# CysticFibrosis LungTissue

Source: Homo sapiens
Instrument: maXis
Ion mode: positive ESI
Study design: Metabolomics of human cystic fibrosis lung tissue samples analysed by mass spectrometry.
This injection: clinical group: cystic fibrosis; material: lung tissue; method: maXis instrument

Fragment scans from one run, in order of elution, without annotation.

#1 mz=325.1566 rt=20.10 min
MZ: [227.886, 245.884, 246.205, 290.905, 292.925, 299.902, 302.907, 306.899, 322.655, 325.157]
ab: [3, 2, 2, 3, 3, 2, 2, 2, 3, 100]

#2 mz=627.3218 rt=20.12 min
MZ: [569.315, 570.321, 571.318, 627.321]
ab: [12, 4, 1, 100]

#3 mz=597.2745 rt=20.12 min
MZ: [141.099, 481.261, 482.273, 521.240, 523.786, 539.268, 540.273, 541.281, 551.277, 597.273]
ab: [2, 5, 2, 2, 2, 30, 7, 2, 2, 100]

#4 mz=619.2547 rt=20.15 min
MZ: [103.075, 229.044, 465.858, 525.053, 553.765, 561.238, 561.251, 562.259, 565.031, 619.255]
ab: [8, 8, 8, 7, 7, 11, 7, 11, 7, 100]

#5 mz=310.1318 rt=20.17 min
MZ: [181.053, 261.934, 268.920, 269.920, 270.920, 276.909, 286.932, 294.924, 299.897, 310.133]
ab: [10, 9, 8, 19, 10, 14, 9, 16, 14, 100]

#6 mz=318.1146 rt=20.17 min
MZ: [145.018, 239.930, 241.294, 241.909, 258.917, 268.897, 288.877, 295.054, 310.997, 318.116]
ab: [7, 7, 6, 7, 7, 7, 7, 6, 7, 100]

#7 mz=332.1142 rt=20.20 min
MZ: [212.099, 239.084, 275.053, 276.905, 277.030, 290.895, 294.915, 299.912, 323.101, 332.113]
ab: [9, 11, 9, 16, 9, 13, 11, 14, 10, 100]

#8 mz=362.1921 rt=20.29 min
MZ: [260.916, 290.896, 297.891, 299.901, 300.902, 320.883, 329.106, 329.887, 330.390, 362.192]
ab: [12, 26, 12, 13, 14, 22, 25, 13, 13, 100]

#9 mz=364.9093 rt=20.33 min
MZ: [274.874, 290.896, 306.877, 310.745, 325.872, 336.878, 362.189, 362.433, 362.693, 363.196]
ab: [7, 12, 9, 7, 7, 11, 100, 7, 66, 16]

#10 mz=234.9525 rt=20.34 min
MZ: [182.936, 191.942, 193.942, 198.929, 200.946, 202.955, 212.969, 216.942, 232.938, 234.952]
ab: [12, 33, 13, 41, 16, 13, 16, 30, 13, 100]

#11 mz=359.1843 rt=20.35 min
MZ: [196.082, 201.124, 269.914, 270.949, 272.881, 290.893, 329.874, 336.906, 338.863, 359.184]
ab: [25, 16, 18, 16, 18, 36, 28, 18, 28, 100]

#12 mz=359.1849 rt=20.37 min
MZ: [265.886, 271.926, 272.894, 282.714, 290.891, 299.904, 319.021, 334.060, 338.876, 359.186]
ab: [27, 45, 26, 27, 39, 48, 26, 35, 26, 100]

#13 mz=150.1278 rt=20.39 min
MZ: [106.971, 116.931, 121.084, 127.984, 133.085, 134.097, 134.940, 135.105, 136.108, 150.126]
ab: [6, 15, 10, 7, 7, 23, 17, 100, 22, 54]

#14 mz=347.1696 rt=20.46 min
MZ: [106.063, 160.041, 176.990, 194.908, 195.906, 279.890, 299.897, 344.665, 345.161, 347.169]
ab: [5, 6, 5, 5, 5, 6, 10, 8, 6, 100]

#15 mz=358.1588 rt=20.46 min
MZ: [271.927, 281.890, 290.891, 291.887, 333.078, 334.209, 336.908, 355.656, 356.157, 358.159]
ab: [7, 8, 9, 7, 7, 7, 9, 12, 9, 100]

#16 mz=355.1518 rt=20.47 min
MZ: [189.039, 230.927, 233.070, 277.086, 291.110, 296.923, 311.874, 314.916, 330.885, 355.153]
ab: [16, 15, 16, 16, 17, 22, 15, 21, 15, 100]

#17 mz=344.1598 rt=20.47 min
MZ: [197.017, 275.339, 275.897, 288.886, 289.995, 301.966, 320.893, 330.974, 336.881, 344.159]
ab: [27, 28, 29, 33, 33, 30, 27, 30, 44, 100]

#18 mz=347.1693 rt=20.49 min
MZ: [268.020, 281.898, 290.902, 297.371, 299.905, 320.883, 322.884, 329.878, 344.660, 347.169]
ab: [2, 3, 3, 3, 4, 2, 3, 2, 3, 100]

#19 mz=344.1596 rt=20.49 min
MZ: [159.051, 259.898, 263.929, 288.030, 289.896, 300.919, 301.026, 303.893, 308.213, 344.158]
ab: [47, 21, 21, 27, 21, 29, 29, 27, 19, 100]

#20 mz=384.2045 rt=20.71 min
MZ: [269.920, 290.892, 329.892, 346.892, 350.878, 359.865, 364.910, 367.863, 382.099, 384.205]
ab: [28, 18, 13, 13, 12, 13, 14, 13, 13, 100]

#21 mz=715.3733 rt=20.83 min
MZ: [120.079, 129.103, 159.091, 187.102, 227.102, 240.136, 260.100, 300.106, 373.226, 715.373]
ab: [6, 9, 5, 5, 5, 5, 5, 5, 5, 100]

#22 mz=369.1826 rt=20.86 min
MZ: [233.066, 303.869, 308.901, 318.857, 320.885, 328.382, 329.894, 354.883, 366.167, 369.182]
ab: [4, 4, 5, 4, 4, 5, 4, 6, 4, 100]

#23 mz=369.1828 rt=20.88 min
MZ: [302.857, 322.893, 327.873, 328.375, 330.896, 336.883, 354.888, 366.168, 366.673, 369.182]
ab: [4, 4, 4, 5, 4, 6, 11, 4, 8, 100]

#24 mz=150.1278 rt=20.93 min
MZ: [107.075, 110.007, 120.078, 130.006, 133.983, 134.095, 134.941, 134.992, 135.104, 150.128]
ab: [5, 9, 6, 11, 8, 26, 15, 8, 100, 57]

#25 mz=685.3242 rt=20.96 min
MZ: [173.129, 174.135, 201.123, 517.780, 520.237, 587.304, 620.312, 627.305, 628.323, 685.326]
ab: [17, 8, 11, 8, 7, 7, 9, 21, 8, 100]

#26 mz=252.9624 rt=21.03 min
MZ: [172.968, 198.930, 203.921, 212.926, 216.941, 230.934, 232.931, 234.952, 236.950, 239.930]
ab: [14, 33, 14, 18, 40, 17, 13, 100, 13, 22]

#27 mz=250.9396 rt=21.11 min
MZ: [156.977, 164.923, 167.915, 171.009, 198.932, 200.944, 216.940, 230.926, 234.952, 235.944]
ab: [11, 15, 14, 15, 31, 14, 30, 14, 100, 15]

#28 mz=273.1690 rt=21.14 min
MZ: [152.992, 198.931, 216.943, 230.927, 234.952, 235.953, 252.962, 257.969, 269.921, 273.169]
ab: [11, 61, 63, 17, 100, 13, 22, 17, 13, 18]

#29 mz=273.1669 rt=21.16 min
MZ: [140.918, 194.910, 198.931, 216.941, 234.953, 248.947, 252.962, 257.969, 269.920, 273.168]
ab: [13, 12, 49, 45, 100, 16, 17, 15, 23, 25]

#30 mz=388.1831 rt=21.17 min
MZ: [282.884, 301.900, 320.872, 346.900, 347.896, 350.875, 354.876, 360.360, 364.916, 388.183]
ab: [53, 55, 46, 50, 46, 44, 48, 44, 73, 100]

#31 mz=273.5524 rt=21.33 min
MZ: [160.046, 196.009, 198.933, 200.068, 216.938, 232.930, 234.951, 252.964, 257.969, 269.925]
ab: [10, 11, 21, 10, 30, 11, 100, 13, 30, 15]

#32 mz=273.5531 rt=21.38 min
MZ: [152.999, 171.008, 173.044, 198.932, 216.943, 234.952, 239.934, 252.959, 257.965, 269.922]
ab: [14, 25, 11, 40, 40, 100, 11, 25, 24, 13]

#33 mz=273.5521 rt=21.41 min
MZ: [171.007, 198.934, 216.943, 230.934, 234.953, 248.941, 252.960, 257.968, 269.912, 271.928]
ab: [20, 53, 65, 17, 100, 16, 31, 30, 14, 21]

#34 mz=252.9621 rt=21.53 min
MZ: [158.928, 194.908, 198.931, 214.916, 216.941, 230.930, 231.930, 234.952, 248.942, 252.962]
ab: [21, 13, 45, 18, 50, 14, 15, 100, 13, 13]

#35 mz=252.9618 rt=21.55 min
MZ: [173.926, 214.919, 216.941, 217.939, 224.938, 230.928, 234.951, 235.947, 239.943, 248.947]
ab: [17, 17, 26, 15, 16, 26, 100, 24, 16, 21]

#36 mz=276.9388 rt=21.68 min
MZ: [198.933, 213.924, 216.943, 217.939, 218.941, 234.952, 235.951, 236.946, 252.963, 257.973]
ab: [59, 12, 53, 12, 13, 100, 15, 14, 35, 17]

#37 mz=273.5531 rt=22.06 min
MZ: [132.083, 171.009, 198.930, 216.942, 232.928, 234.952, 252.964, 257.967, 260.913, 271.083]
ab: [14, 10, 35, 22, 11, 100, 20, 18, 11, 12]

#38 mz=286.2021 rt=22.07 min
MZ: [215.889, 226.961, 227.131, 244.941, 248.120, 260.916, 269.916, 270.923, 275.906, 286.203]
ab: [14, 9, 30, 12, 14, 13, 13, 13, 9, 100]

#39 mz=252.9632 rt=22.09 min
MZ: [198.929, 203.918, 212.921, 216.939, 221.926, 230.931, 234.951, 235.946, 250.937, 252.960]
ab: [52, 21, 20, 40, 16, 17, 100, 35, 17, 43]

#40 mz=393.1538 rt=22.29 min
MZ: [181.013, 196.016, 199.021, 225.072, 275.066, 284.069, 293.086, 354.887, 377.898, 393.153]
ab: [10, 10, 100, 12, 13, 14, 14, 9, 11, 83]

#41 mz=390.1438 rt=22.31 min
MZ: [141.017, 187.009, 194.131, 199.021, 223.074, 254.043, 275.068, 284.071, 285.073, 293.079]
ab: [25, 15, 17, 80, 18, 15, 53, 100, 17, 45]

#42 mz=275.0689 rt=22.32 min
MZ: [110.973, 198.931, 214.071, 216.942, 223.075, 234.952, 235.951, 252.960, 257.969, 262.059]
ab: [18, 39, 15, 54, 28, 100, 29, 34, 22, 56]

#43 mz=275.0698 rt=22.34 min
MZ: [110.976, 151.075, 198.930, 214.070, 216.940, 223.072, 234.951, 235.950, 236.948, 252.959]
ab: [11, 12, 26, 9, 39, 14, 100, 17, 10, 21]

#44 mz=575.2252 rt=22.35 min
MZ: [167.010, 170.996, 194.127, 223.074, 275.065, 284.071, 293.078, 294.077, 302.081, 390.142]
ab: [9, 9, 9, 17, 10, 32, 100, 17, 10, 45]

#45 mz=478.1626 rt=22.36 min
MZ: [112.114, 113.118, 124.953, 263.889, 287.200, 360.251, 427.986, 434.290, 435.290, 476.338]
ab: [38, 15, 14, 12, 14, 17, 13, 47, 20, 100]

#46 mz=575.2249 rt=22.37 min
MZ: [151.077, 153.089, 156.009, 196.007, 223.077, 275.066, 284.070, 293.077, 390.141, 392.129]
ab: [10, 12, 9, 10, 15, 17, 19, 100, 42, 10]

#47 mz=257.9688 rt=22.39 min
MZ: [124.974, 133.976, 140.920, 158.925, 194.907, 198.929, 216.939, 234.951, 248.947, 252.950]
ab: [18, 15, 13, 12, 11, 33, 26, 100, 19, 19]

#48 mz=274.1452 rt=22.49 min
MZ: [159.070, 172.078, 198.930, 216.941, 234.952, 252.962, 253.922, 256.133, 257.966, 274.145]
ab: [14, 18, 33, 50, 100, 17, 11, 17, 24, 27]

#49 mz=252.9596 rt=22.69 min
MZ: [158.927, 194.903, 198.932, 216.939, 221.927, 230.929, 234.951, 235.951, 239.933, 252.957]
ab: [20, 12, 33, 39, 20, 37, 100, 17, 17, 39]

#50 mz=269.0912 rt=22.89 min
MZ: [130.065, 131.068, 159.092, 170.063, 194.909, 212.043, 212.920, 213.041, 257.990, 269.090]
ab: [22, 6, 6, 4, 4, 5, 6, 5, 5, 100]

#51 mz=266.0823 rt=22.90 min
MZ: [97.990, 130.064, 188.070, 205.096, 212.038, 230.051, 241.062, 242.064, 259.075, 266.079]
ab: [23, 100, 36, 44, 32, 29, 67, 23, 52, 28]

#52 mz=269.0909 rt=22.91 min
MZ: [128.049, 130.064, 131.064, 171.059, 181.073, 181.942, 242.065, 259.069, 266.997, 269.088]
ab: [4, 28, 6, 4, 7, 4, 5, 7, 6, 100]

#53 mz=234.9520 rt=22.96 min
MZ: [130.072, 157.938, 158.925, 180.922, 191.942, 193.949, 198.929, 200.948, 216.941, 234.951]
ab: [16, 14, 13, 16, 21, 17, 28, 20, 38, 100]

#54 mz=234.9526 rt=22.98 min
MZ: [158.928, 160.910, 191.937, 198.929, 200.949, 203.914, 214.947, 216.942, 232.937, 234.953]
ab: [9, 10, 14, 37, 29, 12, 10, 47, 12, 100]

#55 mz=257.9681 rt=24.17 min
MZ: [158.926, 198.929, 212.919, 216.942, 232.934, 234.951, 235.944, 236.951, 252.952, 257.969]
ab: [23, 47, 19, 40, 15, 100, 24, 23, 27, 12]

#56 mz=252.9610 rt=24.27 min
MZ: [176.902, 198.927, 214.916, 216.941, 230.933, 231.930, 233.939, 234.952, 239.938, 252.961]
ab: [15, 33, 16, 77, 15, 17, 22, 100, 31, 17]

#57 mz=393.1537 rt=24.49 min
MZ: [199.022, 200.024, 217.118, 230.947, 290.901, 306.899, 332.853, 350.871, 354.888, 393.153]
ab: [55, 6, 15, 6, 8, 6, 7, 7, 9, 100]

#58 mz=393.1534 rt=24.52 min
MZ: [141.019, 155.003, 181.013, 199.022, 200.028, 214.073, 217.121, 284.070, 359.028, 393.153]
ab: [7, 5, 11, 61, 6, 5, 19, 6, 5, 100]

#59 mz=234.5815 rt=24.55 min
MZ: [98.974, 179.103, 194.130, 200.961, 205.066, 214.069, 214.914, 216.941, 223.073, 232.083]
ab: [21, 13, 16, 11, 15, 27, 15, 17, 100, 16]

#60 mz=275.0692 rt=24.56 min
MZ: [198.932, 216.942, 217.938, 223.074, 232.919, 234.953, 235.955, 236.949, 252.966, 257.972]
ab: [37, 38, 16, 25, 18, 100, 24, 20, 24, 27]

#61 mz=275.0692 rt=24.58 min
MZ: [180.949, 198.930, 216.942, 218.943, 223.074, 230.935, 234.953, 235.951, 252.962, 257.966]
ab: [13, 37, 38, 9, 25, 12, 100, 12, 25, 13]

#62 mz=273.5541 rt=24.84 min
MZ: [198.930, 214.923, 216.941, 221.924, 234.951, 234.995, 252.925, 252.965, 257.968, 260.917]
ab: [15, 9, 39, 7, 100, 11, 9, 35, 30, 10]

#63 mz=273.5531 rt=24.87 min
MZ: [198.929, 214.914, 216.940, 230.929, 232.926, 234.952, 235.952, 251.911, 252.962, 257.966]
ab: [42, 22, 58, 10, 9, 100, 17, 9, 23, 32]

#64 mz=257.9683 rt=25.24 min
MZ: [133.985, 176.935, 180.926, 194.911, 198.931, 214.920, 216.939, 234.950, 235.953, 252.956]
ab: [7, 8, 15, 11, 17, 11, 19, 100, 12, 14]

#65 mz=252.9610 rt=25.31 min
MZ: [191.942, 198.932, 216.940, 221.929, 234.951, 235.953, 236.944, 239.938, 248.940, 252.960]
ab: [13, 38, 30, 22, 100, 22, 16, 16, 20, 29]

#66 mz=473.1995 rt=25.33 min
MZ: [290.894, 375.870, 378.921, 379.883, 394.802, 394.861, 414.851, 428.838, 444.853, 473.197]
ab: [11, 10, 10, 9, 11, 10, 10, 10, 10, 100]

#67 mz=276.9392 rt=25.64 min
MZ: [180.946, 198.929, 199.927, 216.942, 234.951, 235.951, 236.953, 252.963, 257.966, 260.917]
ab: [12, 36, 15, 53, 100, 23, 17, 32, 34, 11]

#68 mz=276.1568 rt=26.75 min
MZ: [180.949, 198.930, 200.919, 216.941, 224.896, 234.953, 235.949, 236.943, 252.962, 257.968]
ab: [22, 24, 10, 58, 9, 100, 16, 15, 25, 18]

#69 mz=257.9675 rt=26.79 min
MZ: [133.977, 158.927, 178.931, 198.927, 212.921, 216.937, 232.952, 234.952, 236.945, 252.951]
ab: [16, 16, 14, 41, 16, 50, 13, 100, 14, 21]

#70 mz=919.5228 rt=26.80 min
MZ: [65.182, 447.256, 896.631]
ab: [100, 71, 97]

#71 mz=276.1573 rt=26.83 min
MZ: [180.948, 195.919, 198.930, 214.917, 216.941, 234.952, 235.952, 239.935, 252.965, 257.968]
ab: [11, 9, 25, 11, 55, 100, 11, 9, 26, 39]

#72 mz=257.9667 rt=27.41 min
MZ: [198.930, 216.939, 217.945, 222.937, 230.934, 232.930, 234.950, 235.940, 252.959, 257.969]
ab: [57, 46, 14, 18, 13, 17, 100, 16, 23, 19]

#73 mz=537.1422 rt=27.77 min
MZ: [165.063, 171.060, 180.071, 182.026, 239.043, 270.080, 296.075, 350.107, 398.078, 399.077]
ab: [39, 21, 7, 47, 29, 11, 9, 14, 100, 17]

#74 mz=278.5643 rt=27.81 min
MZ: [118.033, 118.063, 181.028, 198.928, 199.040, 216.941, 217.048, 234.952, 235.952, 236.949]
ab: [23, 17, 25, 38, 53, 44, 17, 100, 21, 19]

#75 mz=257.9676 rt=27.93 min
MZ: [133.984, 158.928, 198.929, 199.929, 216.939, 234.951, 239.943, 248.947, 252.954, 257.965]
ab: [19, 30, 61, 19, 50, 100, 14, 19, 20, 19]

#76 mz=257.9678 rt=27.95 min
MZ: [140.916, 142.984, 158.926, 198.930, 216.940, 232.925, 234.952, 235.949, 252.951, 253.960]
ab: [11, 11, 9, 40, 32, 21, 100, 12, 13, 10]

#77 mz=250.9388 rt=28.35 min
MZ: [194.904, 198.930, 200.947, 212.922, 214.922, 216.944, 221.919, 230.936, 234.951, 239.934]
ab: [26, 34, 21, 38, 15, 39, 16, 31, 100, 16]

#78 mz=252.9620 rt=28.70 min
MZ: [185.906, 198.929, 216.938, 230.931, 232.930, 234.951, 236.949, 239.934, 240.936, 252.960]
ab: [19, 42, 38, 23, 19, 100, 16, 25, 14, 36]

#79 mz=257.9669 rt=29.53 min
MZ: [140.920, 173.952, 180.917, 198.929, 199.931, 216.940, 230.929, 234.950, 235.946, 252.956]
ab: [14, 13, 15, 34, 11, 31, 14, 100, 15, 29]

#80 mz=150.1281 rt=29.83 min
MZ: [107.071, 116.931, 120.080, 121.086, 134.093, 134.941, 135.104, 136.104, 148.015, 150.127]
ab: [8, 7, 15, 11, 42, 20, 100, 20, 8, 76]

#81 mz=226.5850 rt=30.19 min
MZ: [128.990, 138.961, 156.972, 166.954, 174.981, 184.971, 200.949, 201.951, 206.070, 215.076]
ab: [12, 13, 14, 13, 11, 32, 20, 11, 26, 100]

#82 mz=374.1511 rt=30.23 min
MZ: [152.986, 187.009, 196.012, 199.021, 205.018, 263.084, 267.072, 276.078, 285.081, 305.106]
ab: [16, 18, 17, 67, 17, 13, 36, 100, 43, 13]

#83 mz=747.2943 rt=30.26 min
MZ: [232.999, 393.122, 402.128, 481.137, 551.148, 569.153, 570.157, 570.199, 570.711, 747.290]
ab: [30, 35, 47, 53, 46, 100, 26, 33, 32, 26]

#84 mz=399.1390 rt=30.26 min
MZ: [112.998, 119.047, 132.990, 194.084, 214.911, 217.070, 245.089, 273.056, 319.877, 399.139]
ab: [10, 9, 14, 8, 12, 8, 9, 15, 9, 100]

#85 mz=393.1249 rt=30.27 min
MZ: [153.024, 187.008, 196.012, 214.988, 215.075, 264.074, 267.071, 276.076, 285.082, 374.148]
ab: [11, 12, 12, 12, 29, 12, 28, 78, 100, 14]

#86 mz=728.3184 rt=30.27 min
MZ: [196.014, 199.021, 267.071, 276.076, 285.082, 373.098, 374.149, 375.154, 377.158, 462.167]
ab: [13, 24, 16, 29, 45, 22, 100, 15, 83, 17]

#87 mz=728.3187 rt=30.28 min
MZ: [199.022, 276.076, 285.083, 373.098, 374.149, 374.651, 375.153, 377.157, 378.163, 462.161]
ab: [21, 31, 39, 27, 100, 46, 15, 56, 18, 20]

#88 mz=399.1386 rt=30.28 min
MZ: [132.987, 149.095, 199.042, 205.030, 217.962, 287.083, 329.904, 358.897, 393.133, 399.140]
ab: [9, 6, 9, 6, 6, 10, 7, 6, 6, 100]

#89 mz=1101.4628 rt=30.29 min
MZ: [330.995, 391.016, 393.122, 402.126, 551.148, 569.152, 570.200, 747.287, 747.782, 748.296]
ab: [30, 24, 36, 64, 24, 35, 22, 100, 29, 51]

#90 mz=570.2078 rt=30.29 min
MZ: [210.997, 213.048, 255.058, 261.062, 313.069, 384.125, 392.074, 393.118, 402.127, 403.126]
ab: [18, 12, 12, 12, 11, 12, 23, 40, 100, 11]

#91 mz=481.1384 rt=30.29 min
MZ: [152.989, 158.997, 186.991, 204.999, 279.013, 305.109, 402.128, 439.124, 457.136, 458.135]
ab: [22, 22, 28, 22, 26, 17, 33, 100, 41, 28]

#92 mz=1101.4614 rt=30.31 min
MZ: [275.005, 391.012, 393.122, 402.125, 509.129, 551.141, 569.151, 747.291, 748.292, 1101.450]
ab: [22, 35, 40, 63, 21, 32, 48, 100, 28, 21]

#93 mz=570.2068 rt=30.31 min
MZ: [110.973, 201.996, 276.963, 282.061, 313.056, 393.118, 402.127, 403.124, 404.117, 481.129]
ab: [15, 17, 13, 16, 15, 40, 100, 23, 13, 31]

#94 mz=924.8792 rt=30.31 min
MZ: [384.112, 393.122, 402.129, 570.200, 570.704, 747.290, 747.791, 748.292, 922.005, 923.013]
ab: [17, 73, 100, 61, 23, 53, 45, 18, 84, 28]

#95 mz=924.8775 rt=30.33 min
MZ: [350.112, 393.124, 402.127, 481.142, 570.203, 570.710, 747.282, 748.295, 922.016, 923.006]
ab: [14, 51, 100, 16, 35, 50, 34, 18, 91, 20]

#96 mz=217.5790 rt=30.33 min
MZ: [110.975, 135.079, 149.101, 163.114, 166.065, 174.994, 197.064, 198.081, 206.072, 215.077]
ab: [14, 12, 9, 15, 9, 10, 23, 14, 42, 100]

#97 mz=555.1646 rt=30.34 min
MZ: [141.019, 215.073, 267.069, 268.067, 276.075, 277.081, 285.084, 286.084, 375.148, 393.120]
ab: [19, 24, 27, 18, 41, 42, 100, 36, 18, 24]

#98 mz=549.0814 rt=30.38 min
MZ: [205.020, 206.070, 215.075, 264.077, 267.074, 276.075, 285.081, 286.078, 294.085, 374.152]
ab: [14, 14, 26, 21, 17, 39, 100, 14, 26, 53]

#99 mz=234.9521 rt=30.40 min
MZ: [110.977, 128.980, 163.111, 175.071, 184.073, 197.065, 206.070, 215.076, 216.938, 234.948]
ab: [10, 6, 5, 8, 6, 15, 25, 100, 6, 11]

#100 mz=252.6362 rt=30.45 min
MZ: [158.925, 198.929, 212.922, 216.938, 223.930, 230.933, 232.934, 234.949, 236.950, 239.930]
ab: [22, 32, 16, 24, 13, 24, 14, 100, 19, 21]
